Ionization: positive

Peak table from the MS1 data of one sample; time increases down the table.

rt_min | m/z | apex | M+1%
14.38 | 186.981 | 4.2e1 | -
14.38 | 112.520 | 3.6e1 | -
14.38 | 101.073 | 2.6e1 | -
14.39 | 223.992 | 3.4e1 | -
14.39 | 113.966 | 2.4e1 | -
14.39 | 550.540 | 1.2e1 | -
14.39 | 445.329 | 9.1e0 | -
14.40 | 592.572 | 1.4e1 | -
14.40 | 101.007 | 1.1e1 | -
14.41 | 158.976 | 1.9e1 | -
14.41 | 566.562 | 1.1e1 | -
14.41 | 582.600 | 9.1e0 | -
14.42 | 245.882 | 3.0e1 | -
14.43 | 141.984 | 4.8e1 | -
14.43 | 141.956 | 2.9e1 | -
14.43 | 478.445 | 1.2e1 | -
14.43 | 100.960 | 8.1e0 | -
14.43 | 165.986 | 2.2e1 | -
14.44 | 378.341 | 1.6e1 | -
14.44 | 496.485 | 1.4e1 | -
14.45 | 504.469 | 9.1e0 | -
14.46 | 113.016 | 4.3e1 | -
14.46 | 447.259 | 2.6e1 | -
14.46 | 182.188 | 1.0e1 | -
14.46 | 649.656 | 7.1e0 | -
14.47 | 364.344 | 9.7e0 | -
14.48 | 101.507 | 1.9e1 | -
14.48 | 564.545 | 1.3e1 | -
14.48 | 604.587 | 1.0e1 | -
14.48 | 702.536 | 1.0e1 | -
14.48 | 338.345 | 1.4e1 | -
14.48 | 610.637 | 1.1e1 | -
14.48 | 560.518 | 8.2e0 | -
14.49 | 580.574 | 1.9e1 | -
14.49 | 562.536 | 1.3e1 | -
14.50 | 100.014 | 2.0e1 | -
14.50 | 367.196 | 1.8e1 | -
14.50 | 552.546 | 1.3e1 | -
14.51 | 245.885 | 3.2e1 | -
14.51 | 145.959 | 3.1e1 | -
14.51 | 241.883 | 2.7e1 | -
14.51 | 464.427 | 1.1e1 | -
14.52 | 112.521 | 3.2e1 | -
14.52 | 117.959 | 1.6e1 | -
14.52 | 480.455 | 1.5e1 | -
14.52 | 156.992 | 1.0e1 | -
14.52 | 161.978 | 8.1e0 | -
14.52 | 380.341 | 7.1e0 | -
14.52 | 101.972 | 7.1e0 | -
14.53 | 534.501 | 1.0e1 | -
14.53 | 109.519 | 9.1e0 | -
14.53 | 551.536 | 9.1e0 | -
14.54 | 520.502 | 1.3e1 | -
14.54 | 640.140 | 7.1e0 | -
14.54 | 270.598 | 8.1e0 | -
14.55 | 604.581 | 1.6e1 | -
14.55 | 146.977 | 1.2e1 | -
14.55 | 576.543 | 1.1e1 | -
14.56 | 112.518 | 4.1e1 | -
14.56 | 113.965 | 2.0e1 | -
14.56 | 101.009 | 1.6e1 | -
14.57 | 632.611 | 1.5e1 | -
14.57 | 635.628 | 9.1e0 | -
14.57 | 113.515 | 9.0e0 | -
14.57 | 224.999 | 8.1e0 | -
14.57 | 493.454 | 8.1e0 | -
14.58 | 286.903 | 1.9e1 | -
14.58 | 313.910 | 1.2e1 | -
14.58 | 617.581 | 7.2e0 | -
14.59 | 574.537 | 1.5e1 | -
14.59 | 622.626 | 1.1e1 | -
14.59 | 291.604 | 1.0e1 | -
14.60 | 578.586 | 1.4e1 | -
14.60 | 102.091 | 1.2e1 | -
14.60 | 537.201 | 1.1e1 | -
14.60 | 247.882 | 8.3e0 | -
14.60 | 604.592 | 1.4e1 | -
14.60 | 662.648 | 1.0e1 | -
14.61 | 494.469 | 1.8e1 | -
14.61 | 538.535 | 1.3e1 | -
14.62 | 550.533 | 1.9e1 | -
14.62 | 616.590 | 1.7e1 | -
14.62 | 470.479 | 1.1e1 | -
14.62 | 494.818 | 1.1e1 | -
14.62 | 285.914 | 9.4e0 | -
14.63 | 256.922 | 1.3e1 | -
14.64 | 548.514 | 1.5e1 | -
14.64 | 125.974 | 1.2e1 | -
14.64 | 555.573 | 7.1e0 | -
14.65 | 141.987 | 4.0e1 | -
14.65 | 608.629 | 1.5e1 | -
14.65 | 618.608 | 1.4e1 | -
14.65 | 670.622 | 7.1e0 | -
14.65 | 141.959 | 3.0e1 | -
14.65 | 466.430 | 2.3e1 | -
14.65 | 508.495 | 1.8e1 | -
14.65 | 492.458 | 1.6e1 | -
14.66 | 223.993 | 3.2e1 | -
14.66 | 536.517 | 1.9e1 | -
14.66 | 102.126 | 1.1e1 | -
14.67 | 638.300 | 4.1e1 | -
14.67 | 659.281 | 1.3e1 | -
14.67 | 621.612 | 9.1e0 | -
14.68 | 112.520 | 3.1e1 | -
14.68 | 270.602 | 1.5e1 | -
14.68 | 113.962 | 1.4e1 | -
14.68 | 443.345 | 1.1e1 | -
14.68 | 467.451 | 8.1e0 | -
14.69 | 537.188 | 1.6e1 | -
14.69 | 114.017 | 1.3e1 | -
14.69 | 101.967 | 7.7e0 | -
14.70 | 284.914 | 3.9e1 | -
14.70 | 271.099 | 2.3e1 | -
14.70 | 592.594 | 1.6e1 | -
14.70 | 624.645 | 1.2e1 | -
14.70 | 541.189 | 3.0e1 | -
14.70 | 596.619 | 1.8e1 | -
14.70 | 685.121 | 1.3e1 | -
14.70 | 660.643 | 1.2e1 | -
14.70 | 509.494 | 1.1e1 | -
14.70 | 291.111 | 8.8e0 | -
14.71 | 141.990 | 3.8e1 | -
14.71 | 506.260 | 1.9e1 | -
14.71 | 580.592 | 1.7e1 | -
14.71 | 536.501 | 1.3e1 | -
14.71 | 100.957 | 1.3e1 | -
14.71 | 453.775 | 1.3e1 | -
14.72 | 662.659 | 1.3e1 | -
14.72 | 467.259 | 1.1e1 | -
14.72 | 649.639 | 1.0e1 | -
14.73 | 537.196 | 2.0e1 | -
14.73 | 532.484 | 1.4e1 | -
14.74 | 578.572 | 3.0e1 | -
14.74 | 145.955 | 3.0e1 | -
14.74 | 290.608 | 2.2e1 | -
14.74 | 548.523 | 1.9e1 | -
14.74 | 590.570 | 1.6e1 | -
14.74 | 579.565 | 1.2e1 | -
14.75 | 271.608 | 9.4e0 | -
14.75 | 484.268 | 9.1e0 | -
14.76 | 538.534 | 2.1e1 | -
14.76 | 622.610 | 1.6e1 | -
14.76 | 113.964 | 1.4e1 | -
14.76 | 490.442 | 1.1e1 | -
14.76 | 258.909 | 9.1e0 | -
14.76 | 223.987 | 3.5e1 | -
14.76 | 290.613 | 2.1e1 | -
14.76 | 609.610 | 1.1e1 | -
14.76 | 533.481 | 8.1e0 | -
14.77 | 271.094 | 3.3e1 | -
14.77 | 540.189 | 2.3e1 | -
14.77 | 555.573 | 7.4e0 | -
14.78 | 508.484 | 2.5e1 | -
14.78 | 620.621 | 2.1e1 | -
14.78 | 578.201 | 1.5e1 | -
14.78 | 137.967 | 1.4e1 | -
14.79 | 552.546 | 1.9e1 | -
14.79 | 182.192 | 1.7e1 | -
14.80 | 467.269 | 2.1e1 | -
14.80 | 650.654 | 1.9e1 | -
14.80 | 113.968 | 1.5e1 | -
14.80 | 685.116 | 1.3e1 | -
14.81 | 101.069 | 2.7e1 | -
14.81 | 606.599 | 2.3e1 | -
14.81 | 540.551 | 2.1e1 | -
14.81 | 244.890 | 1.8e1 | -
14.81 | 604.571 | 1.8e1 | -
14.81 | 480.468 | 1.6e1 | -
14.81 | 551.539 | 1.3e1 | -
14.81 | 497.465 | 1.0e1 | -
14.81 | 612.651 | 8.1e0 | -
14.82 | 482.458 | 2.6e1 | -
14.82 | 582.604 | 1.8e1 | -
14.82 | 293.888 | 9.1e0 | -
14.83 | 511.509 | 1.2e1 | -
14.83 | 516.445 | 9.1e0 | -
14.83 | 112.965 | 8.1e0 | -
14.84 | 241.892 | 3.8e1 | -
14.84 | 518.467 | 1.8e1 | -
14.84 | 563.542 | 1.0e1 | -
14.84 | 690.699 | 7.1e0 | -
14.85 | 541.192 | 3.5e1 | -
14.85 | 506.262 | 2.6e1 | -
14.85 | 524.503 | 2.2e1 | -
14.85 | 534.504 | 1.9e1 | -
14.85 | 468.450 | 1.7e1 | -
14.85 | 102.130 | 1.2e1 | -
14.85 | 611.629 | 1.1e1 | -
14.85 | 663.652 | 1.0e1 | -
14.85 | 291.109 | 8.5e0 | -
14.86 | 466.430 | 2.0e1 | -
14.86 | 546.509 | 1.5e1 | -
14.86 | 579.570 | 1.2e1 | -
14.86 | 547.557 | 8.9e0 | -
14.86 | 380.336 | 7.4e0 | -
14.87 | 608.623 | 2.1e1 | -
14.87 | 113.961 | 1.9e1 | -
14.87 | 532.497 | 1.9e1 | -
14.87 | 112.520 | 5.3e1 | -
14.87 | 594.580 | 2.6e1 | -
14.87 | 650.662 | 1.7e1 | -
14.87 | 313.911 | 1.4e1 | -
14.87 | 572.502 | 1.1e1 | -
14.87 | 429.329 | 7.1e0 | -
14.88 | 548.506 | 3.0e1 | -
14.88 | 592.587 | 2.5e1 | -
14.88 | 256.917 | 2.1e1 | -
14.88 | 685.116 | 1.4e1 | -
14.88 | 541.549 | 9.1e0 | -
14.89 | 313.278 | 3.5e1 | -
14.89 | 622.633 | 1.9e1 | -
14.89 | 602.562 | 1.8e1 | -
14.89 | 540.197 | 1.7e1 | -
14.89 | 302.976 | 1.4e1 | -
14.89 | 185.987 | 1.4e1 | -
14.89 | 285.907 | 1.0e1 | -
14.89 | 128.957 | 7.0e0 | -
14.90 | 506.464 | 2.8e1 | -
14.90 | 494.475 | 2.3e1 | -
14.90 | 590.563 | 1.9e1 | -
14.90 | 581.578 | 1.5e1 | -
14.90 | 664.679 | 1.3e1 | -
14.90 | 578.191 | 1.2e1 | -
14.90 | 103.957 | 1.1e1 | -
14.90 | 639.661 | 8.5e0 | -
14.91 | 620.609 | 2.9e1 | -
14.91 | 520.491 | 2.7e1 | -
14.91 | 158.974 | 2.5e1 | -
14.91 | 453.787 | 2.3e1 | -
14.91 | 117.964 | 1.6e1 | -
14.91 | 584.524 | 1.5e1 | -
14.91 | 543.196 | 1.1e1 | -
14.91 | 673.641 | 1.0e1 | -
14.91 | 484.493 | 9.9e0 | -
14.91 | 621.620 | 9.1e0 | -
14.92 | 632.607 | 2.1e1 | -
14.92 | 565.557 | 1.3e1 | -
14.92 | 562.529 | 2.8e1 | -
14.92 | 466.262 | 2.6e1 | -
14.92 | 532.486 | 2.2e1 | -
14.92 | 137.968 | 1.6e1 | -
14.93 | 223.990 | 4.5e1 | -
14.93 | 538.539 | 2.9e1 | -
14.93 | 509.482 | 1.5e1 | -
14.93 | 696.629 | 1.2e1 | -
14.94 | 144.986 | 3.5e1 | -
14.94 | 662.649 | 2.0e1 | -
14.94 | 676.672 | 1.6e1 | -
14.94 | 271.097 | 1.6e1 | -
14.94 | 452.409 | 1.3e1 | -
14.94 | 478.442 | 1.1e1 | -
14.95 | 241.890 | 3.7e1 | -
14.95 | 616.580 | 1.9e1 | -
14.95 | 646.623 | 1.7e1 | -
14.96 | 580.570 | 2.7e1 | -
14.96 | 100.960 | 2.0e1 | -
14.96 | 494.811 | 1.8e1 | -
14.96 | 480.463 | 1.7e1 | -
14.96 | 624.638 | 1.6e1 | -
14.96 | 607.589 | 1.5e1 | -
14.97 | 286.914 | 2.7e1 | -
14.97 | 101.508 | 2.6e1 | -
14.97 | 622.626 | 2.6e1 | -
14.97 | 594.598 | 2.4e1 | -
14.97 | 467.278 | 2.1e1 | -
14.98 | 244.890 | 2.6e1 | -
14.98 | 579.579 | 2.1e1 | -
14.98 | 660.641 | 1.9e1 | -
14.98 | 630.583 | 1.9e1 | -
14.98 | 149.029 | 9.1e0 | -
14.98 | 167.990 | 1.5e1 | -
14.98 | 354.940 | 9.1e0 | -
14.98 | 513.526 | 7.1e0 | -
14.99 | 592.580 | 3.5e1 | -
14.99 | 524.521 | 3.5e1 | -
14.99 | 494.461 | 3.2e1 | -
14.99 | 548.513 | 3.1e1 | -
14.99 | 578.574 | 2.9e1 | -
14.99 | 552.551 | 2.8e1 | -
14.99 | 100.955 | 1.8e1 | -
14.99 | 601.542 | 1.1e1 | -
14.99 | 163.989 | 1.1e1 | -
15.00 | 482.477 | 3.0e1 | -
15.00 | 602.563 | 1.6e1 | -
15.00 | 586.535 | 1.3e1 | -
15.01 | 101.073 | 4.4e1 | -
15.01 | 510.498 | 3.9e1 | -
15.01 | 337.171 | 2.1e1 | -
15.01 | 542.189 | 1.1e1 | -
15.01 | 111.911 | 9.1e0 | -
15.02 | 114.016 | 2.5e1 | -
15.02 | 650.668 | 2.2e1 | -
15.02 | 523.521 | 1.8e1 | -
15.02 | 663.660 | 1.6e1 | -
15.03 | 115.965 | 5.2e1 | -
15.03 | 117.960 | 2.6e1 | -
15.03 | 498.510 | 2.4e1 | -
15.03 | 137.969 | 2.1e1 | -
15.03 | 539.544 | 2.0e1 | -
15.03 | 688.675 | 1.4e1 | -
15.03 | 141.958 | 4.6e1 | -
15.03 | 608.616 | 3.0e1 | -
15.03 | 241.893 | 2.9e1 | -
15.03 | 338.338 | 2.2e1 | -
15.03 | 588.549 | 2.2e1 | -
15.03 | 101.966 | 1.8e1 | -
15.03 | 485.283 | 1.4e1 | -
15.03 | 556.579 | 1.3e1 | -
15.03 | 457.342 | 1.1e1 | -
15.04 | 539.192 | 2.9e1 | -
15.05 | 447.250 | 3.7e1 | -
15.05 | 578.563 | 3.4e1 | -
15.05 | 146.985 | 2.5e1 | -
15.05 | 610.629 | 2.3e1 | -
15.05 | 702.698 | 7.1e0 | -
15.06 | 550.544 | 3.5e1 | -
15.06 | 606.597 | 3.2e1 | -
15.06 | 649.651 | 2.4e1 | -
15.06 | 602.575 | 2.3e1 | -
15.06 | 648.650 | 2.2e1 | -
15.06 | 533.491 | 1.3e1 | -
15.06 | 556.461 | 1.2e1 | -
15.07 | 494.481 | 3.4e1 | -
15.07 | 167.985 | 2.1e1 | -
15.07 | 511.503 | 2.0e1 | -
15.07 | 509.493 | 1.3e1 | -
15.07 | 575.537 | 1.1e1 | -
15.08 | 566.571 | 3.4e1 | -
15.08 | 520.483 | 2.7e1 | -
15.08 | 628.606 | 1.5e1 | -
15.08 | 547.501 | 1.3e1 | -
15.08 | 684.646 | 1.0e1 | -
15.08 | 467.436 | 8.1e0 | -
15.09 | 284.915 | 5.1e1 | -
15.09 | 524.514 | 3.9e1 | -
15.09 | 594.605 | 3.6e1 | -
15.09 | 564.547 | 3.1e1 | -
15.09 | 285.914 | 1.1e1 | -
15.09 | 172.986 | 1.0e1 | -
15.09 | 507.270 | 5.1e1 | -
15.09 | 580.573 | 3.3e1 | -
15.09 | 568.569 | 2.8e1 | -
15.09 | 574.528 | 2.8e1 | -
15.09 | 634.633 | 2.6e1 | -
15.09 | 636.652 | 2.5e1 | -
15.09 | 111.282 | 1.3e1 | -
15.09 | 207.016 | 1.3e1 | -
15.09 | 700.676 | 1.2e1 | -
15.10 | 145.954 | 5.2e1 | -
15.10 | 540.555 | 2.8e1 | -
15.10 | 633.608 | 1.6e1 | -
15.10 | 224.989 | 1.4e1 | -
15.10 | 163.987 | 1.0e1 | -
15.11 | 550.531 | 3.4e1 | -
15.11 | 482.468 | 3.3e1 | -
15.11 | 582.589 | 2.7e1 | -
15.11 | 581.584 | 1.8e1 | -
15.11 | 616.589 | 1.8e1 | -
15.11 | 167.992 | 1.8e1 | -
15.11 | 302.975 | 1.5e1 | -
15.11 | 645.627 | 1.4e1 | -
15.11 | 336.302 | 1.1e1 | -
15.11 | 110.521 | 8.2e0 | -
15.12 | 534.497 | 3.2e1 | -
15.12 | 630.597 | 2.4e1 | -
15.12 | 357.262 | 1.3e1 | -
15.12 | 188.983 | 1.0e1 | -
15.12 | 380.339 | 1.0e1 | -
15.13 | 618.595 | 2.8e1 | -
15.13 | 662.658 | 2.2e1 | -
15.13 | 563.539 | 2.1e1 | -
15.13 | 111.277 | 1.1e1 | -
15.14 | 101.013 | 4.2e1 | -
15.14 | 520.493 | 3.4e1 | -
15.14 | 546.502 | 2.5e1 | -
15.14 | 498.509 | 2.5e1 | -
15.14 | 485.274 | 1.1e1 | -
15.14 | 927.260 | 1.1e1 | -
15.14 | 131.535 | 9.1e0 | -
15.14 | 580.580 | 4.1e1 | -
15.14 | 110.021 | 4.1e1 | -
15.14 | 634.621 | 3.5e1 | -
15.14 | 583.604 | 1.9e1 | -
15.14 | 466.435 | 1.8e1 | -
15.14 | 112.973 | 1.0e1 | -
15.15 | 142.991 | 4.6e1 | -
15.15 | 592.587 | 3.5e1 | -
15.15 | 543.204 | 1.7e1 | -
15.15 | 553.547 | 1.5e1 | -
15.16 | 534.506 | 4.1e1 | -
15.16 | 536.511 | 4.0e1 | -
15.16 | 241.887 | 3.9e1 | -
15.16 | 512.522 | 3.0e1 | -
15.16 | 256.914 | 2.9e1 | -
15.16 | 137.970 | 2.3e1 | -
15.16 | 185.985 | 1.8e1 | -
15.16 | 464.421 | 8.1e0 | -
15.17 | 286.913 | 3.5e1 | -
15.17 | 540.543 | 3.1e1 | -
15.17 | 338.345 | 2.8e1 | -
